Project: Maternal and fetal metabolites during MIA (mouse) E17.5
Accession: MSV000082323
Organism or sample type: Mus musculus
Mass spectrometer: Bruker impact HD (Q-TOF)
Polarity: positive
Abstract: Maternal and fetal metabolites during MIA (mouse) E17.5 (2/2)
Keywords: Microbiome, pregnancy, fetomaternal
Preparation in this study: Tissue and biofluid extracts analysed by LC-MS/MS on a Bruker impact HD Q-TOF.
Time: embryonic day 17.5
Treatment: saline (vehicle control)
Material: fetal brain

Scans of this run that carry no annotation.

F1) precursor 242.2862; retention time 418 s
85.0999   10; 178.1105   6; 186.1156   5; 195.0784   4
211.9438   5; 242.2882   100

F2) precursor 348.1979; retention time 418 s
219.1756   50; 220.1800   3; 299.1533   4; 307.2834   3
317.1447   6; 321.1022   3; 335.1544   13; 336.1541   3
346.2755   3; 348.1967   100

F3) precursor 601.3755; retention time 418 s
163.1154   56; 219.1790   27; 267.1231   94; 323.1889   100
324.1954   33; 433.1816   33; 489.2519   16; 527.3098   37
528.2996   16; 545.3119   21

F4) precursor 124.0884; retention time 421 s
80.0500   14; 83.0286   17; 124.0875   100

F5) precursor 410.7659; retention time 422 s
163.0139   12; 313.1999   17; 331.2181   15; 343.1969   100
344.2005   10; 361.2091   40; 362.2002   9; 381.7572   11
395.2601   9; 410.7643   40

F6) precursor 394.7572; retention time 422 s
285.1826   50; 303.1844   86; 313.2029   20; 331.2192   100
372.7503   40; 373.7550   18; 381.7537   38; 382.2558   53
382.7577   17; 392.3164   16

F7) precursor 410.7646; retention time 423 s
161.1399   19; 163.0159   32; 331.2104   59; 343.1967   100
344.2007   23; 361.2117   50; 362.2063   38; 381.7559   30
393.2570   33; 410.7614   52

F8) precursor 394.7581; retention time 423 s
125.0017   19; 163.0143   22; 285.1757   24; 303.1865   97
304.1884   26; 313.2071   34; 331.2183   100; 372.7483   34
381.7504   55; 382.2531   20

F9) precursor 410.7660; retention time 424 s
162.9527   6; 163.0187   7; 313.1981   8; 331.2167   24
343.1941   100; 344.1992   10; 361.2058   29; 362.2161   9
381.7519   9; 410.7625   30

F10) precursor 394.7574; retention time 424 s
163.0188   23; 181.0289   21; 303.1870   88; 313.2105   21
331.2175   100; 349.2339   25; 372.7487   30; 374.7552   23
381.7523   30; 382.2631   36

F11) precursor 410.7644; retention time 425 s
124.9898   15; 163.0141   22; 313.2086   15; 332.2253   15
343.1949   100; 344.2006   21; 361.2063   59; 362.2093   27
394.7624   15; 410.7620   75

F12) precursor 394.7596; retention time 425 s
174.9959   35; 285.1545   29; 303.1860   94; 304.1976   39
313.2069   100; 331.2159   93; 372.7494   76; 381.7595   47
391.2307   33; 391.2657   30
